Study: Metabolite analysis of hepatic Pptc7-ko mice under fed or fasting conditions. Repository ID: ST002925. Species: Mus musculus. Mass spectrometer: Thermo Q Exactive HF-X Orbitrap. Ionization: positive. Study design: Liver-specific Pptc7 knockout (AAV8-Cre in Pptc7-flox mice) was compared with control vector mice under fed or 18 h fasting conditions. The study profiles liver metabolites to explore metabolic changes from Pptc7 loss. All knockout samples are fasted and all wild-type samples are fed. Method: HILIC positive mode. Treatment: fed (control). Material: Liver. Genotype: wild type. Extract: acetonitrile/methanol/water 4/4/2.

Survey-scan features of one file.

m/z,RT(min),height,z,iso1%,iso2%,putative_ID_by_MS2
136.0616,0.03,1.4e7,-,-,-,C5H6N5+
114.0663,0.13,7.4e6,-,-,-,
104.9926,0.30,5.1e6,-,-,-,
124.0869,0.36,5.1e6,-,-,-,
105.0426,0.38,2.5e7,-,-,-,
685.4344,0.41,4.6e6,1,46,11,
670.4663,0.45,5.6e7,1,43,-,
653.4400,0.45,4.8e7,1,44,-,
663.4525,0.45,4.1e7,1,46,10,Tris(2;4-di-tert-butylphenyl)phosphate; C42H63O4P [M+H]+
698.4976,0.45,3.0e7,1,48,-,
681.4711,0.45,2.1e7,-,-,-,
680.4787,0.45,4.5e6,-,-,-,
531.2733,0.46,2.4e7,-,-,-,
637.3041,0.46,1.3e7,-,-,-,
691.3956,0.46,7.8e6,-,-,-,
654.3306,0.46,5.9e6,-,-,-,
144.9819,0.46,5.0e6,-,-,-,
367.1501,0.47,1.2e8,1,20,8,
232.1184,0.47,7.1e7,1,11,9,
216.1413,0.47,6.6e7,1,12,-,C11H22NOS+
200.1641,0.47,2.3e7,-,-,-,
248.1132,0.47,2.0e7,-,-,-,
264.0903,0.47,1.0e7,1,10,-,
194.0088,0.47,1.0e7,-,-,-,
411.2641,0.47,7.0e6,-,-,-,
427.2424,0.47,5.5e6,-,-,-,
188.0558,0.47,4.6e6,-,-,-,
336.3110,0.47,4.3e6,-,-,-,
148.0246,0.47,4.2e6,-,-,-,
297.1955,0.48,2.1e7,-,-,-,
435.2168,0.48,1.0e7,1,27,-,
392.2533,0.48,1.0e7,-,-,-,
383.3122,0.48,9.4e6,-,-,-,
351.1730,0.48,7.1e6,-,-,-,
441.3535,0.48,6.3e6,-,-,-,
361.3303,0.48,5.0e6,-,-,-,
347.3143,0.48,4.6e6,-,-,-,
172.0786,0.48,4.4e6,-,-,-,
410.2186,0.48,4.3e6,-,-,-,
376.2588,0.48,5.4e9,1,23,3,C21H34N3O3+
393.2850,0.48,1.8e9,1,24,3,
773.4921,0.48,2.4e8,1,47,12,
768.5367,0.48,2.1e8,1,48,12,
751.5101,0.48,1.9e8,1,47,12,
239.1174,0.48,3.0e7,-,-,-,
407.3007,0.48,2.3e7,1,25,-,
434.3113,0.48,1.6e7,1,26,-,
427.3382,0.48,1.1e7,-,-,-,
376.7325,0.48,9.1e6,1,23,-,
489.3171,0.48,8.2e6,-,-,-,
466.4086,0.48,5.8e6,-,-,-,
375.7794,0.48,5.6e6,-,-,-,
369.2964,0.48,5.5e6,-,-,-,
292.2014,0.48,5.1e6,-,-,-,
485.3804,0.48,4.5e6,-,-,-,
405.3564,0.48,4.0e6,-,-,-,
398.2404,0.49,5.7e8,1,23,3,
414.2143,0.49,1.8e8,-,-,-,
338.3408,0.49,6.3e7,1,26,-,
789.4655,0.49,2.3e7,1,46,14,
323.0876,0.49,1.2e7,-,-,-,
413.3225,0.49,9.3e6,1,31,-,
291.1921,0.49,6.7e6,-,-,-,
485.2890,0.49,6.6e6,-,-,-,
471.3649,0.49,6.1e6,-,-,-,
374.4794,0.49,5.8e6,-,-,-,
378.0508,0.49,5.7e6,-,-,-,
502.3156,0.49,4.1e6,-,-,-,
421.3162,0.50,5.1e7,1,25,4,
352.3201,0.50,3.0e7,1,24,-,C22H42NO2+
283.0564,0.50,1.6e7,-,-,-,
291.9759,0.50,1.2e7,-,-,-,
105.0425,0.50,1.1e7,-,-,-,
284.2940,0.50,8.6e6,-,-,-,
354.3357,0.50,6.8e6,-,-,-,
391.3409,0.50,6.7e6,-,-,-,
350.3047,0.50,6.0e6,-,-,-,
234.1517,0.50,5.9e6,-,-,-,
408.3670,0.50,5.2e6,-,-,-,
399.3068,0.50,5.1e6,-,-,-,
447.2854,0.50,4.9e6,-,-,-,
448.2934,0.50,4.5e6,-,-,-,
178.0317,0.50,4.3e6,-,-,-,
256.2629,0.51,4.2e7,-,-,-,
336.3253,0.51,2.4e7,-,-,-,
291.2160,0.51,1.6e7,-,-,-,
313.1979,0.51,1.2e7,-,-,-,
291.2523,0.51,1.2e7,-,-,-,
380.3356,0.51,1.1e7,-,-,-,
363.3098,0.51,9.2e6,-,-,-,
385.2911,0.51,9.1e6,-,-,-,
617.4047,0.51,7.9e6,-,-,-,
308.2785,0.51,6.8e6,-,-,-,
449.3472,0.51,5.3e6,-,-,-,
313.2343,0.51,4.2e6,-,-,-,
242.1534,0.52,3.3e8,1,16,-,C16H20NO+
851.3957,0.52,1.8e7,1,46,18,
812.4439,0.52,1.3e7,1,42,13,
438.3778,0.52,1.1e7,1,17,-,
452.3939,0.52,9.1e6,1,31,-,
335.2781,0.52,8.2e6,-,-,-,
443.3330,0.52,7.4e6,-,-,-,
457.3488,0.52,6.5e6,-,-,-,
357.2599,0.52,5.7e6,-,-,-,
298.2735,0.52,5.6e6,-,-,-,
236.1177,0.52,4.7e6,-,-,-,
370.3310,0.52,4.0e6,-,-,-,
415.2106,0.53,2.0e9,1,26,4,
432.2370,0.53,5.5e8,1,27,4,
119.0855,0.53,3.8e8,1,10,-,
437.1924,0.53,1.9e8,1,26,4,
135.0802,0.53,1.1e8,1,10,-,C9H11O+
531.2731,0.53,1.1e8,1,37,-,
281.1377,0.53,1.1e8,1,14,-,C15H21O5+
453.1663,0.53,9.9e7,1,28,7,
846.4405,0.53,8.1e7,1,55,18,
91.0546,0.53,3.7e7,1,8,-,
424.3623,0.53,2.8e7,1,17,-,
397.2001,0.53,2.8e7,-,-,-,C24H29O5+
107.0857,0.53,2.5e7,1,10,-,C8H11+
429.3175,0.53,1.7e7,-,-,-,
295.1171,0.53,1.5e7,1,16,-,
132.0806,0.53,1.4e7,-,-,-,
133.0645,0.53,1.3e7,-,-,-,
118.0652,0.53,1.3e7,-,-,-,
105.0701,0.53,1.0e7,-,-,-,
263.1272,0.53,9.2e6,-,-,-,
352.3056,0.53,9.0e6,1,26,-,
407.3361,0.53,7.2e6,-,-,-,
556.3038,0.53,6.2e6,-,-,-,
104.0623,0.53,5.8e6,-,-,-,
548.2995,0.53,5.7e6,-,-,-,
117.0699,0.53,5.4e6,-,-,-,
106.0653,0.53,5.2e6,-,-,-,
115.0543,0.53,5.2e6,-,-,-,
144.0806,0.53,4.7e6,-,-,-,
129.0545,0.53,4.6e6,-,-,-,
103.0544,0.53,4.3e6,-,-,-,
270.2423,0.53,4.2e6,-,-,-,
212.0194,0.53,1.3e8,1,8,8,
459.2366,0.53,2.7e7,1,29,-,C26H35O7+
476.2632,0.53,2.2e7,1,33,-,
130.0650,0.53,2.0e7,-,-,-,
482.4037,0.53,1.0e7,1,28,-,
481.2189,0.53,1.0e7,1,29,-,
176.1067,0.53,9.1e6,-,-,-,
460.2681,0.53,8.6e6,1,39,-,
396.3305,0.53,5.4e6,-,-,-,
239.2113,0.53,5.3e6,-,-,-,
867.3692,0.53,4.9e6,-,-,-,
147.0649,0.53,4.6e6,-,-,-,
207.1587,0.54,1.2e8,1,13,-,
224.1852,0.54,4.5e7,1,11,-,C10H22O4 [M+NH4]+
229.1406,0.54,3.7e7,-,-,-,
468.3885,0.54,3.6e7,1,25,-,
387.1792,0.54,1.5e7,1,22,-,
473.3437,0.54,1.2e7,1,25,-,
151.0962,0.54,1.2e7,-,-,-,
496.4198,0.54,8.8e6,-,-,-,
404.2057,0.54,5.7e6,-,-,-,
254.2472,0.54,5.7e6,-,-,-,
446.2522,0.54,4.8e6,1,30,-,
133.0857,0.54,4.2e6,-,-,-,
251.1848,0.55,6.6e7,-,-,-,Tetraethyleneglycol monobutyl ether; C12H26O5 [M+H]+
268.2113,0.55,3.5e7,-,-,-,C12H26O5 [M+NH4]+
273.1667,0.55,2.2e7,-,-,-,
387.1924,0.55,1.5e7,1,22,-,
138.0911,0.55,1.0e7,-,-,-,
526.4305,0.55,9.1e6,-,-,-,
228.1954,0.55,8.4e6,1,17,-,
512.4150,0.56,2.6e7,1,28,-,
309.2265,0.56,9.7e6,-,-,-,C15H33O6+
331.2084,0.56,9.1e6,-,-,-,
540.4457,0.56,7.1e6,-,-,-,
334.3097,0.56,5.5e6,-,-,-,
386.3255,0.56,4.2e6,-,-,-,
556.4409,0.57,1.6e7,1,29,-,
570.4564,0.57,6.7e6,-,-,-,
512.3366,0.57,5.9e6,1,31,-,
584.4723,0.57,4.8e6,1,36,-,
614.4826,0.57,4.6e6,-,-,-,
437.3730,0.57,4.5e6,-,-,-,
506.2740,0.58,4.0e7,1,30,-,C27H40NO8+
489.2473,0.58,3.1e7,1,29,-,
114.0914,0.58,1.7e7,-,-,-,
385.2727,0.58,1.6e7,-,-,-,
226.1797,0.58,1.3e7,-,-,-,
272.0403,0.58,9.6e6,-,-,-,
240.1953,0.58,9.6e6,-,-,-,
306.2056,0.58,8.7e6,-,-,-,
244.1903,0.58,8.6e6,-,-,-,
600.4668,0.58,7.6e6,1,34,-,
285.2530,0.58,7.5e6,-,-,-,
575.5024,0.58,6.7e6,1,44,-,
599.5021,0.58,6.6e6,1,35,-,
644.4929,0.58,5.0e6,-,-,-,
250.1105,0.58,5.0e6,-,-,-,
258.2252,0.58,4.7e6,-,-,-,
480.2769,0.59,1.2e8,1,28,2,
462.2662,0.59,9.6e7,1,28,3,
498.2874,0.59,5.3e7,1,31,1,
764.5208,0.59,4.8e7,1,46,-,PE 38:6; C43H74NO8P [M+H]+
464.2822,0.59,3.6e7,1,28,-,
496.2714,0.59,3.4e7,1,31,-,
514.2824,0.59,2.0e7,1,27,-,
531.3086,0.59,2.0e7,1,29,-,C26H47N2O7S+
768.5523,0.59,1.6e7,1,45,13,
272.2578,0.59,1.5e7,1,17,-,
790.5361,0.59,1.4e7,1,49,-,
740.5208,0.59,1.3e7,1,46,30,C41H75NO8P+
792.5512,0.59,1.1e7,1,46,19,
482.2920,0.59,7.0e6,1,33,-,
500.3034,0.59,7.0e6,1,29,-,
478.2612,0.59,6.8e6,1,26,-,
623.5021,0.59,6.7e6,1,45,-,
344.2270,0.59,5.1e6,-,-,-,
762.5046,0.59,4.8e6,1,44,-,
517.3294,0.59,4.4e6,1,29,-,
533.3245,0.59,7.0e7,1,29,4,
516.2981,0.59,3.0e7,1,30,3,
239.1484,0.59,7.0e6,-,-,-,
331.2040,0.59,4.4e6,1,17,-,
538.2801,0.61,1.8e7,1,32,5,
305.1563,0.61,4.8e6,1,10,-,
261.1303,0.62,8.3e6,1,11,-,
304.2991,0.62,5.1e6,1,24,-,
437.1925,0.63,3.5e7,1,24,4,
453.1664,0.63,1.6e7,1,25,-,
290.2682,0.63,7.2e6,1,17,-,
473.2636,0.63,7.0e6,1,24,-,
773.4918,0.63,5.4e6,1,46,13,
560.2618,0.63,4.7e6,1,31,-,
716.5208,0.63,4.1e6,1,48,17,
298.0961,0.64,7.8e6,-,-,-,5'-methylthioadenosine; C11H15N5O3S [M+H]+
104.9925,0.65,5.5e6,-,-,-,
460.2682,0.66,1.1e7,1,30,-,
421.3162,0.66,4.8e6,1,26,-,
537.2585,0.73,2.5e7,1,29,6,
146.1173,0.75,4.1e6,1,7,-,C7H16NO2+
685.4341,0.82,5.1e6,1,45,12,
104.9925,0.82,4.5e6,-,-,-,
196.0965,0.84,5.0e6,1,13,-,Tyrosine methyl ester; C10H13NO3 [M+H]+
217.1042,0.85,2.0e7,1,8,-,
316.2112,0.85,1.3e7,1,19,2,C16H30NO5+
195.1224,0.85,8.7e6,1,8,-,
173.0781,0.88,6.8e6,1,7,-,
164.0815,0.89,2.2e7,1,9,-,C8H10N3O+
261.1303,0.89,1.3e7,1,11,-,
124.0524,0.89,1.1e7,1,10,-,
239.1484,0.89,9.6e6,1,11,-,
119.0604,0.89,5.6e6,1,9,-,
123.0554,0.90,1.3e9,1,7,-,
785.4999,0.90,1.2e7,1,70,24,
80.0499,0.90,5.8e6,-,-,-,
365.1562,0.91,4.6e6,1,23,-,
300.2010,0.91,4.1e6,1,11,-,
860.5722,0.94,1.9e7,1,64,20,
573.3788,0.94,1.9e7,1,40,9,
132.0806,0.95,2.2e7,1,10,-,
79.0217,0.95,5.8e6,-,-,-,
198.1275,0.96,7.2e8,1,15,1,C14H16N+
91.0546,0.96,9.3e7,1,8,-,
181.1008,0.96,1.5e7,-,-,-,C14H13+
106.0653,0.96,1.4e7,1,8,-,
321.1300,0.96,1.3e7,1,17,-,
612.3307,0.96,1.2e7,1,40,9,
298.0962,1.08,2.5e7,1,12,1,5'-methylthioadenosine; C11H15N5O3S [M+H]+
153.0656,1.08,2.3e7,1,7,-,C7H9N2O2+
177.0655,1.08,4.2e6,1,9,-,
105.0425,1.12,1.8e7,1,5,-,
156.1381,1.12,6.5e6,1,10,-,
104.9925,1.13,4.5e6,-,-,-,
124.0869,1.15,5.6e6,1,7,-,C6H10N3+
222.1154,1.16,1.6e7,1,9,4,C9H20NO3S+
250.0929,1.17,3.8e7,1,11,1,
203.0886,1.17,1.5e7,1,8,-,
144.9819,1.27,1.6e7,1,4,44,
496.2718,1.34,8.5e6,1,29,-,C26H42NO6S+
111.0554,1.39,1.1e7,1,6,-,
316.3203,1.41,8.7e6,1,21,2,C19H42NO2+
288.2890,1.49,2.9e7,1,19,2,
464.2821,1.55,1.3e7,-,-,-,
522.2852,1.60,5.4e6,1,30,-,
465.2854,1.60,4.2e6,1,10,-,
243.1824,1.68,5.8e6,2,28,-,
531.3090,1.69,5.7e6,1,29,-,C26H47N2O7S+
182.0842,1.77,1.0e7,1,6,6,C6H16NO3S+
480.2770,1.92,1.7e7,1,29,-,
134.0810,1.92,1.2e7,1,6,-,C5H12NO3+
533.3247,1.92,7.4e6,1,33,-,
192.1591,1.95,1.6e7,-,-,-,Triisopropanolamine; C9H21NO3 [M+H]+
462.2663,1.96,7.6e6,-,-,-,C26H40NO4S+
498.2875,1.96,6.9e6,1,27,3,
124.0869,1.96,5.5e6,-,-,-,C6H10N3+
476.2998,2.00,7.3e6,1,29,5,C27H42NO6+
147.0761,2.00,7.3e6,1,5,-,
212.0583,2.00,4.5e6,-,-,-,C6H14NO5S+
136.0616,2.05,6.5e7,1,6,-,
243.1825,2.09,2.5e7,2,31,-,
485.3577,2.10,5.0e6,1,28,7,C26H49N2O6+
330.3358,2.21,4.8e6,1,22,-,C20H44NO2+
476.2999,2.24,7.4e6,1,28,6,C27H42NO6+
102.0665,2.29,1.3e7,1,4,-,
302.3046,2.36,1.9e7,1,19,2,C18H40NO2+
477.1752,2.44,7.1e6,1,20,4,
210.0790,2.48,4.3e6,1,9,-,C7H16NO4S+
268.1036,2.49,3.2e8,1,11,1,C10H14N5O4+
930.5485,2.49,8.1e6,1,64,20,
274.2733,2.54,1.7e8,1,18,1,
290.2681,2.54,5.8e6,1,17,-,C16H36NO3+
318.2996,2.65,1.4e7,1,20,2,
246.2423,2.77,3.6e7,-,-,-,C14H32NO2+
247.2456,2.80,5.6e6,-,-,-,
330.3358,2.86,4.6e6,1,20,3,C20H44NO2+
514.2824,2.87,7.2e6,-,-,-,
316.3202,2.90,5.0e6,1,20,-,C19H42NO2+
536.2643,2.94,6.9e6,-,-,-,C26H43NO7S [M+Na]+
302.3046,3.00,2.9e7,1,18,2,C18H40NO2+
496.2717,3.00,6.3e6,-,-,-,C26H42NO6S+
531.3089,3.00,5.0e6,1,28,-,C26H47N2O7S+
288.2890,3.05,2.0e7,1,19,2,
212.1177,3.09,2.1e7,1,13,-,
274.2735,3.16,3.1e8,1,17,1,
159.0274,3.16,9.9e6,1,6,-,
138.0488,3.16,6.4e6,1,6,-,
137.0456,3.19,1.1e8,-,-,-,
318.2995,3.31,2.4e7,1,20,2,
246.2423,3.41,1.2e8,1,15,1,C14H32NO2+
124.0869,3.47,6.0e6,-,-,-,C6H10N3+
776.5108,3.51,7.5e6,1,49,-,
114.0663,3.54,9.0e7,1,5,-,
290.2682,3.54,7.2e6,-,-,-,C16H36NO3+
218.2110,3.77,6.1e7,1,13,1,C12H28NO2+
130.1589,3.80,1.3e7,1,9,-,
480.2769,3.81,1.5e7,1,31,4,
874.5625,3.92,1.1e7,1,60,18,
212.1179,3.95,4.6e8,1,14,1,
213.1153,3.95,5.4e6,1,16,-,
232.1183,4.00,1.7e7,1,12,9,
230.2474,4.18,5.7e6,1,15,-,
174.1849,4.26,9.9e6,1,11,-,
793.6068,4.60,5.3e6,1,28,6,
130.1590,4.61,2.9e8,1,9,-,
792.6034,4.64,1.0e7,-,-,-,
254.1051,4.93,1.2e7,1,9,5,
174.1485,4.94,6.3e6,1,11,-,C9H20NO2+
329.2790,5.11,1.7e7,1,20,-,
230.2474,5.32,2.8e7,1,16,-,
202.2161,5.67,7.3e6,1,14,-,
112.0507,5.81,5.6e6,1,5,-,C4H6N3O+
218.2111,5.82,2.7e7,1,12,1,C12H28NO2+
663.4525,5.95,3.1e7,1,46,12,Tris(2;4-di-tert-butylphenyl)phosphate; C42H63O4P [M+H]+
462.2663,5.95,1.2e7,1,28,3,C26H40NO4S+
538.2800,5.95,9.5e6,1,30,-,
533.3247,5.95,8.8e6,1,31,-,
498.2875,5.95,5.3e6,1,30,-,
290.2514,5.95,4.1e6,-,-,-,
289.2479,6.00,2.5e7,-,-,-,
200.1641,6.00,6.6e6,1,12,-,
791.5396,6.41,6.0e6,-,-,-,
288.2526,6.42,4.8e6,-,-,-,Lauryl diethanolamide; C16H33NO3 [M+H]+
202.1798,6.45,8.7e7,1,12,-,
790.5361,6.45,1.2e7,-,-,-,
792.5513,6.50,8.3e6,1,48,17,
767.5393,6.53,5.8e6,-,-,-,
768.5521,6.57,2.0e7,1,48,13,
766.5342,6.57,1.4e7,-,-,-,
318.2996,6.58,3.0e7,1,21,2,
764.5212,6.63,5.5e7,1,46,-,PE 38:6; C43H74NO8P [M+H]+
786.5031,6.63,6.7e6,1,51,-,
762.5045,6.64,5.2e6,1,49,-,
623.5023,6.64,4.6e6,1,42,-,
740.5212,6.71,1.7e7,1,47,-,PE 36:4; C41H74NO8P [M+H]+
738.5055,6.71,4.0e6,1,48,-,PE 36:5; C41H72NO8P [M+H]+
742.5363,6.81,8.7e6,1,42,-,PE 36:3; C41H76NO8P [M+H]+
744.5521,6.81,7.4e6,1,42,14,
290.2684,6.82,1.1e7,1,17,-,C16H36NO3+
104.9925,6.84,6.1e6,-,-,-,
304.2992,6.84,5.4e6,1,25,3,C21H38N+
716.5212,6.87,1.4e7,1,43,15,PE 34:2; C39H74NO8P [M+H]+
138.1275,6.91,8.4e6,-,-,-,C9H16N+
285.2167,6.95,2.2e7,1,15,-,
302.1956,6.95,1.2e7,1,17,3,
291.0693,6.98,6.6e6,1,13,-,
204.0872,7.03,2.3e7,1,10,10,C9H18NS2+
832.5828,7.04,6.7e7,1,55,-,C48H82NO8P [M+H]+
835.6019,7.04,4.5e7,-,-,-,
828.5496,7.04,3.0e7,1,51,-,
830.5660,7.04,2.5e7,1,45,-,
627.5333,7.04,1.2e7,1,47,12,
854.5661,7.04,9.4e6,1,45,-,C48H82NNaO8P+
856.5800,7.04,8.6e6,1,46,-,
844.5240,7.04,4.1e6,1,58,-,C46H80KNO8P+
806.5676,7.08,4.4e8,1,52,-,C46H81NO8P+
782.5677,7.08,3.2e8,1,48,-,
810.5984,7.08,1.2e8,1,50,24,PC 38:4; C46H84NO8P [M+H]+
834.5982,7.08,8.9e7,-,-,-,PC 40:6; C48H84NO8P [M+H]+
804.5509,7.08,3.8e7,1,45,-,
836.6074,7.08,1.7e7,1,29,-,
105.0425,7.08,8.7e6,-,-,-,
